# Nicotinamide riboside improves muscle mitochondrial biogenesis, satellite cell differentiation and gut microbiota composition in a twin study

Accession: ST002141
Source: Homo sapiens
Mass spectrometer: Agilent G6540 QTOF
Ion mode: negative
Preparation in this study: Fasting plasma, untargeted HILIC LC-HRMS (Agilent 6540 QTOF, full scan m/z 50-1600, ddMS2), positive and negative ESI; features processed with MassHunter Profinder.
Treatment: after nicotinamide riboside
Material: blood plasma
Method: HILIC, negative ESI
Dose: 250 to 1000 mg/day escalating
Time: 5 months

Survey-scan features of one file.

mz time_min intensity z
306.996 4.10 1.4e3 -
326.992 4.15 1.6e3 -
605.003 4.15 1.3e3 -
482.995 4.15 1.3e3 -
302.989 4.16 1.3e3 -
464.998 4.17 1.2e3 -
276.994 4.19 1.6e3 -
368.992 4.19 1.2e3 -
203.084 4.22 1.6e3 -
344.989 4.24 1.6e3 -
488.993 4.24 1.2e3 -
523.003 4.24 1.2e3 -
314.990 4.25 1.3e3 -
366.998 4.30 1.3e3 -
318.986 4.32 1.4e3 -
300.991 4.32 1.3e3 -
230.988 4.32 1.2e3 -
276.993 4.35 1.4e3 -
356.996 4.37 1.3e3 -
91.004 4.39 6.9e3 -
302.989 4.41 1.3e3 -
966.001 4.42 4.5e3 1
194.989 4.43 1.9e3 -
344.985 4.43 1.3e3 -
440.998 4.44 1.6e3 -
368.994 4.45 1.3e3 -
128.036 4.46 3.8e3 -
144.992 4.46 1.5e3 -
334.996 4.47 1.2e3 -
248.961 4.61 1.2e4 1
316.948 4.61 8.8e3 -
452.923 4.61 6.0e3 -
520.910 4.61 5.0e3 1
112.986 4.62 5.0e4 1
384.936 4.62 6.1e3 -
180.973 4.63 6.5e3 -
928.835 4.68 1.6e3 -
656.886 4.69 2.8e3 1
1200.783 4.69 1.5e3 1
588.897 4.70 4.6e3 -
860.845 4.70 2.0e3 -
996.822 4.70 1.6e3 -
1064.809 4.70 1.5e3 1
1132.796 4.70 1.3e3 1
724.872 4.71 2.5e3 -
792.861 4.71 2.2e3 -
264.994 4.78 1.2e3 -
374.991 4.79 1.2e3 -
358.995 4.79 1.2e3 -
294.985 4.87 1.3e3 -
324.985 4.93 1.3e3 -
167.021 4.94 7.9e3 1
335.050 4.94 3.2e3 -
357.029 4.94 2.7e3 -
235.008 4.94 1.2e3 -
302.995 4.95 1.4e3 -
344.983 5.01 1.3e3 -
293.049 5.02 1.8e3 -
326.991 5.03 1.3e3 -
341.000 5.03 1.3e3 -
374.991 5.05 1.5e3 -
218.988 5.18 1.3e3 -
360.131 5.25 1.9e3 -
316.042 5.25 1.4e3 -
226.995 5.26 1.3e3 -
490.997 5.26 1.2e3 -
230.987 5.27 1.4e3 -
368.108 5.27 1.3e3 -
294.053 5.28 2.6e3 -
162.983 5.28 2.4e3 -
105.019 5.28 1.6e3 -
418.993 5.30 1.2e3 -
294.985 5.31 1.7e3 -
326.990 5.31 1.6e3 -
216.036 5.31 1.6e3 -
376.989 5.31 1.3e3 -
293.049 5.32 2.9e4 -
84.009 5.32 2.1e3 -
244.986 5.32 1.6e3 -
276.993 5.32 1.6e3 -
112.986 5.33 4.8e4 -
161.046 5.33 4.0e3 -
408.993 5.33 1.5e3 -
179.056 5.34 3.1e4 1
215.033 5.34 1.6e4 -
244.988 5.34 1.7e3 -
143.035 5.34 1.5e3 -
217.030 5.35 6.5e3 -
275.058 5.36 1.5e3 -
119.035 5.37 3.9e3 -
113.025 5.37 1.9e3 -
59.014 5.37 1.7e3 -
344.987 5.38 1.2e3 -
144.992 5.40 2.6e3 -
259.000 5.40 1.2e3 -
391.000 5.41 1.3e3 -
68.996 5.42 5.3e3 -
308.998 5.42 1.7e3 -
101.024 5.43 1.3e3 -
325.056 5.43 1.2e3 -
225.062 5.44 1.5e4 1
89.024 5.44 5.6e3 -
367.106 5.44 5.3e3 -
264.073 5.44 2.5e3 -
194.989 5.44 2.1e3 -
366.109 5.44 1.6e3 -
113.989 5.44 1.3e3 -
358.995 5.46 1.4e3 -
124.007 5.51 8.6e3 -
271.004 5.51 3.5e3 -
249.021 5.51 2.2e3 -
521.031 5.51 1.3e3 -
564.999 5.52 1.4e3 -
490.991 5.52 1.3e3 -
248.961 5.62 3.5e3 -
180.974 5.63 2.5e3 -
179.056 5.63 1.7e3 -
452.924 5.63 1.6e3 -
130.062 5.74 1.3e3 -
264.993 5.75 1.6e3 -
502.995 5.76 1.2e3 -
294.985 5.80 1.4e3 -
344.984 5.81 1.3e3 -
314.990 5.86 1.3e3 -
118.051 5.93 3.3e3 -
186.038 5.94 1.4e3 -
170.991 6.05 2.5e3 -
145.062 6.27 3.1e4 1
313.113 6.27 4.6e3 -
213.050 6.27 2.1e3 -
231.932 6.30 3.1e3 -
187.942 6.32 1.3e3 -
138.985 6.37 3.2e3 -
366.986 6.37 1.7e3 -
1059.003 6.39 1.8e3 -
691.011 6.40 6.7e3 1
342.000 6.40 2.0e3 -
689.005 6.40 1.9e3 -
1035.015 6.40 1.3e3 -
343.995 6.41 2.8e4 1
690.004 6.41 2.9e3 -
1036.015 6.41 1.7e3 -
1037.020 6.42 3.4e3 1
712.995 6.45 2.2e3 -
366.990 6.57 1.5e3 -
314.990 6.60 1.2e3 -
464.998 6.69 1.3e3 -
215.067 6.70 1.6e3 -
154.062 6.94 5.1e3 -
173.105 7.10 3.2e3 -
308.998 7.30 1.2e3 -
264.992 7.44 1.3e3 -
246.960 7.55 1.3e3 -
158.979 7.56 1.9e3 -
348.997 7.66 1.3e3 -
194.928 7.92 2.7e4 -
216.910 7.92 2.1e3 -
196.924 7.92 2.1e3 -
96.960 7.93 8.6e3 -
264.992 7.99 1.3e3 -
174.956 8.11 3.6e3 -
304.914 8.12 2.5e3 -
434.872 8.12 2.1e3 -
538.831 8.12 1.6e3 -
276.992 8.88 1.2e3 -
162.983 9.23 1.3e3 -
244.986 9.38 1.3e3 -
144.992 10.35 1.5e3 -
244.987 10.48 2.1e3 -
294.984 10.49 1.6e3 -
294.986 10.66 1.4e3 -
944.942 10.72 1.7e3 -
994.938 10.76 2.8e3 -
314.992 10.91 1.4e3 -
582.998 10.98 1.3e3 -
487.000 10.99 1.3e3 -
597.001 10.99 1.2e3 -
562.998 11.00 1.3e3 -
294.988 11.00 1.3e3 -
546.996 11.01 1.3e3 -
356.997 11.03 1.4e3 -
442.995 11.03 1.4e3 -
324.992 11.03 1.3e3 -
458.992 11.03 1.2e3 -
384.995 11.05 1.2e3 -
414.998 11.05 1.2e3 -
390.998 11.07 1.8e3 -
318.989 11.08 1.6e3 -
563.004 11.09 1.4e3 -
446.996 11.09 1.2e3 -
482.995 11.10 1.4e3 -
550.992 11.11 1.3e3 -
769.003 11.11 1.2e3 -
564.999 11.11 1.2e3 -
244.989 11.13 1.6e3 -
500.999 11.13 1.4e3 -
344.990 11.13 1.3e3 -
506.995 11.13 1.2e3 -
548.998 11.14 1.4e3 -
376.990 11.16 1.7e3 -
